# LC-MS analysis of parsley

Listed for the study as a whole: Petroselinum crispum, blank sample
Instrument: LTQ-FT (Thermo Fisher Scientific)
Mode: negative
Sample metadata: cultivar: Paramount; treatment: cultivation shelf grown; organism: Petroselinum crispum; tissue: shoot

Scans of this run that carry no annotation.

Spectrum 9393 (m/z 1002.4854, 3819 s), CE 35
- small, up to 5%: 307.1129, 966.2654
- medium, 5 to 20%: 985.1885, 984.1252, 967.2976
- large, over 20%: 306.0889

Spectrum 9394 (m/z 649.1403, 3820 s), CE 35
- small, up to 5%: 367.1052
- medium, 5 to 20%: 632.2206, 631.3116, 514.1483, 590.2687, 613.7330, 603.8924, 551.3391, 533.2238, 323.8959, 351.1590, 398.0469
- large, over 20%: 606.3979, 605.6826

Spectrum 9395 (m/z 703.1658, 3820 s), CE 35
- small, up to 5%: 685.3956, 452.2247, 451.3008
- large, over 20%: 660.2131, 659.3298

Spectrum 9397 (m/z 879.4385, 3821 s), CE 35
- medium, 5 to 20%: 631.5740, 795.7899, 870.8422
- large, over 20%: 835.5058

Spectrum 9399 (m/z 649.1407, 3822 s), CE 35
- medium, 5 to 20%: 577.0024, 472.2066, 473.5501, 632.2408, 595.4585, 459.2845, 303.0659, 500.1617, 587.3146, 306.7172
- large, over 20%: 606.2790, 605.3069, 631.2292, 542.4943

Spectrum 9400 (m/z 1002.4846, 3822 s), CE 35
- small, up to 5%: 769.4018, 959.0360, 856.2889
- medium, 5 to 20%: 986.2054, 986.8317, 916.5377, 308.2878, 906.2189, 942.8009, 964.9423, 951.3397, 858.7546
- large, over 20%: 306.1582

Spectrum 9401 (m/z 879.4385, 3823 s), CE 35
- small, up to 5%: 610.9096, 848.0202
- medium, 5 to 20%: 828.7454, 819.0535, 632.6454, 838.5032, 401.3343, 327.3425, 719.6640, 808.3730, 684.3261
- large, over 20%: 836.3109, 862.4413

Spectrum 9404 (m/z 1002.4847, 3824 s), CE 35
- small, up to 5%: 689.7682
- medium, 5 to 20%: 986.1821, 288.0457, 941.7881, 289.2214
- large, over 20%: 306.0385, 307.0201, 961.2244, 308.0950, 942.4692

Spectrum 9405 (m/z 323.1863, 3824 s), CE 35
- medium, 5 to 20%: 209.1898, 171.1332, 253.1798, 227.1436
- large, over 20%: 305.2053, 287.2062

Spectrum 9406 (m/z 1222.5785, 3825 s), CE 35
- medium, 5 to 20%: 675.0599, 1092.2773, 934.5839, 1142.7581, 1159.0138
- large, over 20%: 1186.5208, 1204.6201, 1178.3514, 1160.6923, 1070.1613

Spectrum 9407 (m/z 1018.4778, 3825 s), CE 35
- large, over 20%: 1000.3992, 748.4467, 858.3160, 732.3666, 884.6273, 842.6716, 930.5106, 692.6533, 975.1057, 787.8723, 917.6611, 943.4546

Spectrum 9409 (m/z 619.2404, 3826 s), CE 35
- medium, 5 to 20%: 194.9341
- large, over 20%: 601.3004, 575.4792, 596.9694, 516.4299, 538.8249, 573.1214, 552.9661, 543.0488, 412.2303, 517.4969, 583.6308, 582.4488, 212.2419

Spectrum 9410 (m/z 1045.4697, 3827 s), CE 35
- medium, 5 to 20%: 1027.8121, 909.7368, 937.2401
- large, over 20%: 959.2546, 1001.4568, 306.2327, 882.0786, 957.3121, 927.6099, 985.8894, 983.4337

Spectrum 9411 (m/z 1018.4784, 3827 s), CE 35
- small, up to 5%: 306.2453
- medium, 5 to 20%: 985.4886, 889.4486, 902.4697, 999.9554
- large, over 20%: 996.0562, 701.5400, 841.8774, 722.3464, 973.9565

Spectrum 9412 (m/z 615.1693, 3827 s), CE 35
- medium, 5 to 20%: 530.5840, 349.3094
- large, over 20%: 469.3110, 471.1956, 427.3661, 509.1747, 451.2874, 597.1808, 571.3946, 513.1434, 553.1860, 570.4069, 307.0236, 568.4092

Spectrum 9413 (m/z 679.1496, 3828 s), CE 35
- medium, 5 to 20%: 660.3594
- large, over 20%: 635.3433

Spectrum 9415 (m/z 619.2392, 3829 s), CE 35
- medium, 5 to 20%: 515.1625, 602.8018, 351.3092, 366.8543, 377.3648, 435.4475, 517.3079
- large, over 20%: 575.3082, 410.2148, 601.4573, 600.4644, 587.2900, 541.2944, 449.3013

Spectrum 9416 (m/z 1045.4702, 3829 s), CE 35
- large, over 20%: 732.2394, 985.3357, 1017.2881, 914.9420, 944.9352, 799.5162, 903.0162, 837.4429, 637.0038, 857.2061, 1009.7238, 1008.8663, 1027.0586, 471.2846

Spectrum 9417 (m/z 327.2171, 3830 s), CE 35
- medium, 5 to 20%: 223.2599, 273.2382, 209.2018, 213.0875, 247.2494, 283.0502, 229.2293, 156.9687, 241.1301, 243.1033
- large, over 20%: 309.2444, 171.0435, 291.2224, 201.2418

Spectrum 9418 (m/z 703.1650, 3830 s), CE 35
- medium, 5 to 20%: 660.7181
- large, over 20%: 661.3269

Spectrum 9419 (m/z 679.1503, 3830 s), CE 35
- medium, 5 to 20%: 634.7220
- large, over 20%: 635.3417

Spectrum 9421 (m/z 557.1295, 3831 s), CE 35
- large, over 20%: 513.2126

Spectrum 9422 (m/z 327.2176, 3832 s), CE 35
- small, up to 5%: 251.1112, 197.2227
- medium, 5 to 20%: 223.2059, 209.1910, 283.1133, 273.2150, 247.1274, 213.1142, 229.2813, 157.0597
- large, over 20%: 309.3206, 171.0890, 291.3098, 201.0966

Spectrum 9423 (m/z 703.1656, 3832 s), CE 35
- large, over 20%: 661.1937

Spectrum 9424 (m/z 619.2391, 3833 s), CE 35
- medium, 5 to 20%: 452.1206
- large, over 20%: 576.3749, 577.1301, 489.2820, 601.8347, 284.2990, 573.7966, 603.3100, 575.1841, 463.2121, 388.3110, 475.3277, 285.1908, 438.0877

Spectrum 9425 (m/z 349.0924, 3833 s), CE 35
- medium, 5 to 20%: 331.2840, 303.0853, 305.1440, 330.2953, 313.2962
- large, over 20%: 201.0963

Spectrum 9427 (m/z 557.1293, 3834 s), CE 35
- large, over 20%: 513.2069

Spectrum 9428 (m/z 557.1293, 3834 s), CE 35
- small, up to 5%: 539.9442
- medium, 5 to 20%: 472.3928, 512.6800
- large, over 20%: 514.1487

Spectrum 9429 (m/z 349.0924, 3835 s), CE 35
- small, up to 5%: 303.1623
- medium, 5 to 20%: 330.4073, 331.2440, 119.0691, 145.0635
- large, over 20%: 200.9889

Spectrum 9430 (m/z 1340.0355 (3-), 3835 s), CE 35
- medium, 5 to 20%: 1106.9812
- large, over 20%: 1314.6095, 1319.0801, 755.1569, 1281.4504

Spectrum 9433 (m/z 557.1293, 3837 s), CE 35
- medium, 5 to 20%: 513.2884, 472.1484
- large, over 20%: 514.1952

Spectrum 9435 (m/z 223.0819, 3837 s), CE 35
- medium, 5 to 20%: 179.0113
- large, over 20%: 163.0728

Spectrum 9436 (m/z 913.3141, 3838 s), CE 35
- large, over 20%: 869.3198, 798.6130, 890.3876, 797.6428, 737.6019, 545.3214, 606.0676, 647.1630, 895.3914, 796.4401, 563.3599, 677.0103, 649.3630, 881.2300

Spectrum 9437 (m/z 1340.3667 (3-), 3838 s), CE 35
- medium, 5 to 20%: 1301.6672, 1307.2360, 1119.2268
- large, over 20%: 1315.0576, 1320.0438, 1304.9781, 1318.1526

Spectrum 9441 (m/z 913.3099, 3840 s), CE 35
- medium, 5 to 20%: 871.5244, 894.4886, 853.7136, 798.0251, 739.3076, 698.5023, 898.0351
- large, over 20%: 797.3903, 895.5632, 869.2877, 829.1897, 825.3749, 851.1086, 587.3597

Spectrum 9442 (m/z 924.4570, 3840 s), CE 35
- medium, 5 to 20%: 793.6238, 308.1814, 587.4571, 543.4203, 544.4262, 561.4149, 351.3171, 674.4772, 307.2365
- large, over 20%: 906.3974, 837.4649, 325.1778, 819.5975, 880.3832

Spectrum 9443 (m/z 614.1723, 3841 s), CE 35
- medium, 5 to 20%: 514.5153, 407.1638, 596.3704, 528.0333, 483.4019, 443.3177
- large, over 20%: 569.2368, 570.3133, 439.6821, 511.5347, 253.0602, 537.6390, 584.4758, 417.2017

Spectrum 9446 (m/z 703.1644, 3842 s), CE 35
- large, over 20%: 659.2401

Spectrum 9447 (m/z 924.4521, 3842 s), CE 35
- medium, 5 to 20%: 543.3948, 561.4130, 308.2740, 692.5402, 793.4821, 674.3146, 648.2264, 863.4160, 307.1784
- large, over 20%: 906.5336, 837.5547, 819.5661, 325.2085, 880.5966

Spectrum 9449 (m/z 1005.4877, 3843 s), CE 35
- medium, 5 to 20%: 648.5641, 966.0221, 974.1367, 986.0509, 981.9851, 884.3721, 797.6927
- large, over 20%: 306.0780, 307.7314, 633.3561, 918.6445, 917.5546, 776.0128, 987.5483

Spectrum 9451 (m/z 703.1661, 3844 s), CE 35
- medium, 5 to 20%: 451.2953, 617.1243
- large, over 20%: 659.1631

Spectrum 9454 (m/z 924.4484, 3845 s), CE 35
- medium, 5 to 20%: 880.5700, 561.4694, 307.0812, 863.2050, 544.4078
- large, over 20%: 837.4979, 906.5178, 907.3801, 838.5483, 819.4002, 820.5294, 325.2882, 881.4907, 543.4093

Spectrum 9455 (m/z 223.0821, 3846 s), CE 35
- small, up to 5%: 177.0306
- large, over 20%: 162.9865

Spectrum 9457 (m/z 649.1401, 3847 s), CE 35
- small, up to 5%: 633.0536
- medium, 5 to 20%: 604.6058, 603.0352
- large, over 20%: 605.2548

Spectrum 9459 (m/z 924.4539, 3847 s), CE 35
- medium, 5 to 20%: 793.5555
- large, over 20%: 906.4757, 907.5075, 837.4622, 820.6127, 325.1846, 838.5370, 819.5301, 561.2661, 587.2620, 881.6003, 543.6635, 880.8353, 326.3166

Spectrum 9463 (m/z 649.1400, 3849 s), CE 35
- medium, 5 to 20%: 604.2872
- large, over 20%: 605.3295

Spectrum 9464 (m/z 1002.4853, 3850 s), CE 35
- medium, 5 to 20%: 984.3701, 958.3821
- large, over 20%: 306.1258

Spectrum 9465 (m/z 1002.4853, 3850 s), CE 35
- small, up to 5%: 605.3182
- medium, 5 to 20%: 985.4661, 307.2374, 959.4429, 984.6570, 941.6930, 911.1696
- large, over 20%: 306.2294

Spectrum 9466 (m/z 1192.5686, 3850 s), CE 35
- medium, 5 to 20%: 1021.7765, 1137.0526, 1173.5815, 490.3420, 865.4468
- large, over 20%: 1130.4995, 1078.6501, 1174.7244, 1122.7231, 1034.5493, 919.2731, 1146.8730

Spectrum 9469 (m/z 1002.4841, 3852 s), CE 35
- medium, 5 to 20%: 288.3000
- large, over 20%: 306.0879, 984.4260, 940.4342

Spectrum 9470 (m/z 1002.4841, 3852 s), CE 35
- medium, 5 to 20%: 985.5723, 959.1500, 839.1875, 949.2311, 775.6232, 941.9523, 307.1819, 287.9628, 587.1075, 289.1317, 984.6412, 515.5168
- large, over 20%: 306.1563, 747.6534

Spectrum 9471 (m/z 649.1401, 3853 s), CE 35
- small, up to 5%: 522.4401, 613.5284
- medium, 5 to 20%: 594.6996, 477.1332, 553.8752, 632.7943, 595.4355, 523.2668, 629.4937, 493.2150
- large, over 20%: 606.2801

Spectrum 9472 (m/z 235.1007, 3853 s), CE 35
- medium, 5 to 20%: 217.1329
- large, over 20%: 96.9082

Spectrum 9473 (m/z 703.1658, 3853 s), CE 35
- small, up to 5%: 620.3134
- medium, 5 to 20%: 658.5585, 686.0955, 451.2591, 616.0220
- large, over 20%: 660.2814, 659.3724

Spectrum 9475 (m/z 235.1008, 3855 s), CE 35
- large, over 20%: 96.8826

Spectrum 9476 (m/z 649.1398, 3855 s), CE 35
- small, up to 5%: 566.3176, 477.2939, 520.9879
- medium, 5 to 20%: 604.3709, 605.6638, 540.6204, 559.0141, 635.1135
- large, over 20%: 606.2736, 631.5662

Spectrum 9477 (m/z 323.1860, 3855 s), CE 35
- small, up to 5%: 235.1762
- medium, 5 to 20%: 287.2719, 279.3018, 265.2791, 182.9944, 277.1359
- large, over 20%: 305.2532, 209.1439

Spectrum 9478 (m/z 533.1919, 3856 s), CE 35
- large, over 20%: 339.1978

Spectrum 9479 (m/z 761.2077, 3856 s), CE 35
- medium, 5 to 20%: 469.3364, 697.7164, 509.4247, 699.1785, 733.2300, 471.1729
- large, over 20%: 615.3019, 571.2287, 573.3334, 617.1276, 427.1909, 717.3217, 409.3496, 655.3893

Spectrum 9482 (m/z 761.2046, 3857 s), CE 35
- medium, 5 to 20%: 409.1627, 509.2856, 471.0217, 698.7528, 743.4183, 663.5830
- large, over 20%: 615.2792, 573.2123, 571.2164, 617.1420, 427.2285, 655.2728, 469.2233, 717.2608

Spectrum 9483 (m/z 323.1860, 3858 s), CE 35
- small, up to 5%: 251.0672, 171.1024
- medium, 5 to 20%: 287.2873, 265.1354, 209.1073, 235.2217, 279.0423, 183.1961, 261.2520
- large, over 20%: 305.1855

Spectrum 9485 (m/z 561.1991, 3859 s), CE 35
- large, over 20%: 546.4860, 515.0098, 414.7525, 492.4880, 225.0041, 525.2607, 489.2051, 290.2050, 516.1021, 427.3779, 206.9175, 500.6733, 543.3649, 391.1625

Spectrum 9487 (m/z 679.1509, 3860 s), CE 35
- small, up to 5%: 647.1566
- large, over 20%: 635.2381

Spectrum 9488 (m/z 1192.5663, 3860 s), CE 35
- medium, 5 to 20%: 1130.3879, 1116.1548, 1074.4182, 1174.1409, 445.1766, 1148.2998
- large, over 20%: 1167.2039, 885.3523, 1038.4254, 505.5573, 918.2855

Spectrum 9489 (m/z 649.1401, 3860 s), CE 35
- medium, 5 to 20%: 579.6746, 632.5549, 512.1188, 484.3330, 309.3007, 589.2335, 306.1873, 612.9488, 591.4694, 435.4325, 381.3743
- large, over 20%: 607.4473, 633.2532, 606.5306

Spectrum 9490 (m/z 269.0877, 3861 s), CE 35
- small, up to 5%: 151.0001
- large, over 20%: 223.0910, 225.0963, 251.1860

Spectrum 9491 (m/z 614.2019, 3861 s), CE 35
- medium, 5 to 20%: 178.8368
- large, over 20%: 595.2889, 568.1740, 542.2945, 570.3837, 569.3121, 553.3287, 596.3432, 552.3953, 551.4620, 600.4904, 480.2646, 457.5540, 571.5554

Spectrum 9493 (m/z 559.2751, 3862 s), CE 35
- medium, 5 to 20%: 540.6714, 475.0023, 541.4850, 471.2718, 529.3213, 397.2362, 473.3416
- large, over 20%: 515.2304, 513.3598

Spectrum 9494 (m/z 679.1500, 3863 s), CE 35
- small, up to 5%: 465.5524
- large, over 20%: 635.2401

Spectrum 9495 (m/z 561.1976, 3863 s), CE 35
- medium, 5 to 20%: 465.3790, 543.5222, 417.3203, 311.3152, 518.6874, 441.1178, 477.3247, 389.4662, 415.2642
- large, over 20%: 515.3276, 542.3079, 167.1990, 525.3454, 517.3559

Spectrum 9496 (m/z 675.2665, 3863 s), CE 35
- small, up to 5%: 585.1431
- medium, 5 to 20%: 631.2982, 337.2871, 259.2200, 639.4191, 653.3318, 599.2248, 261.2468, 628.9886, 291.1282, 637.2968
- large, over 20%: 657.3892, 581.2459, 643.1597

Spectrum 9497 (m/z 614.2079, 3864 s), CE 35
- medium, 5 to 20%: 585.6054, 567.6807, 528.0625, 537.4202, 568.4050, 569.9349, 552.3455, 409.6897, 448.5447
- large, over 20%: 595.2780, 570.6652, 569.1859, 596.5085, 577.4387

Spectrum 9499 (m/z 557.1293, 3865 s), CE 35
- large, over 20%: 513.1948

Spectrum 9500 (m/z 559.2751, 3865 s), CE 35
- small, up to 5%: 500.9970, 345.7300, 421.9763
- medium, 5 to 20%: 541.0640, 505.0519, 397.1312, 514.7518
- large, over 20%: 513.2819, 515.3726

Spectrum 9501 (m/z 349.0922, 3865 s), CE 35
- small, up to 5%: 277.0674
- medium, 5 to 20%: 330.2156, 305.2076, 235.0799, 144.8312
- large, over 20%: 201.0359, 331.2828

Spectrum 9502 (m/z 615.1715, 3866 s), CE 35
- medium, 5 to 20%: 349.2098, 570.3011, 427.2382, 313.2372, 555.2393, 509.2870, 529.0375
- large, over 20%: 469.2299, 471.2555, 571.3076, 597.3204, 307.0703, 513.2764, 451.1260

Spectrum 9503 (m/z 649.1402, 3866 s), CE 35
- medium, 5 to 20%: 484.4553, 604.6544, 518.1232, 555.4667, 563.3815, 605.4037, 628.9328, 619.6879, 621.2275, 586.8820, 439.2043
- large, over 20%: 607.3856, 632.7243, 633.4268

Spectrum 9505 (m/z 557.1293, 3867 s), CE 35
- large, over 20%: 513.1790

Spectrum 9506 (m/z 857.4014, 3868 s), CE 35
- medium, 5 to 20%: 587.2496, 551.0366, 731.7878, 723.4565, 575.3372, 563.3298, 609.1415, 679.3616, 677.1982, 546.6761
- large, over 20%: 813.3835, 839.1047, 545.3273, 825.1932

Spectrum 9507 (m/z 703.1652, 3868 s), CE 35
- medium, 5 to 20%: 616.3270
- large, over 20%: 660.1926, 659.3241

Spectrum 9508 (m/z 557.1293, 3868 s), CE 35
- medium, 5 to 20%: 472.2022
- large, over 20%: 514.1387

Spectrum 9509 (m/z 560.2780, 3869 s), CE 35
- small, up to 5%: 524.4236
- medium, 5 to 20%: 551.5175, 488.8942, 323.2327, 414.2505, 542.1633, 446.2225, 329.6653
- large, over 20%: 514.1741, 515.9575

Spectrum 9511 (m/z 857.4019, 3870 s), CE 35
- medium, 5 to 20%: 741.4072, 798.4745
- large, over 20%: 839.4756, 813.5328, 545.2742, 518.2238, 771.2840, 750.6896, 799.5125, 563.3041, 838.2347, 812.9311, 781.5555, 783.9332

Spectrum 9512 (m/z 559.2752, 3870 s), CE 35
- small, up to 5%: 514.8802, 355.4014, 528.2991, 394.3525
- medium, 5 to 20%: 542.2993, 336.9848, 524.2838, 460.4976
- large, over 20%: 514.1604, 516.3822

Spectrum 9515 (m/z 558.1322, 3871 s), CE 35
- medium, 5 to 20%: 513.2604, 350.1772
- large, over 20%: 514.2867

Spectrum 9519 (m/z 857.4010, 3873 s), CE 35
- medium, 5 to 20%: 572.3550
- large, over 20%: 813.9579, 794.1194, 834.7319, 606.3828, 796.4620, 658.5709, 598.5037, 840.4298, 780.1134, 353.2919, 674.4288, 345.4094, 838.9100

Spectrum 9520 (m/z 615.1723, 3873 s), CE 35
- medium, 5 to 20%: 427.3518, 538.5191, 570.2209, 339.1110, 553.2684, 355.9089, 526.9070, 513.2116, 425.2142, 378.6870
- large, over 20%: 469.2134, 471.3300, 571.4028, 597.1675

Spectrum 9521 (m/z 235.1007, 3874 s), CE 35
- medium, 5 to 20%: 192.0393, 97.9548, 145.8690
- large, over 20%: 96.8862

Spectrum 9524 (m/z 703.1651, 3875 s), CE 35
- small, up to 5%: 451.2574
- large, over 20%: 659.2129

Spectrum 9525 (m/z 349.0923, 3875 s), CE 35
- medium, 5 to 20%: 330.2779, 235.1512, 305.0563, 313.2526, 303.1119
- large, over 20%: 201.0312, 331.1319

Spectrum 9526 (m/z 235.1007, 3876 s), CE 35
- small, up to 5%: 174.0780
- medium, 5 to 20%: 192.0984, 97.9440, 145.9651
- large, over 20%: 96.9087
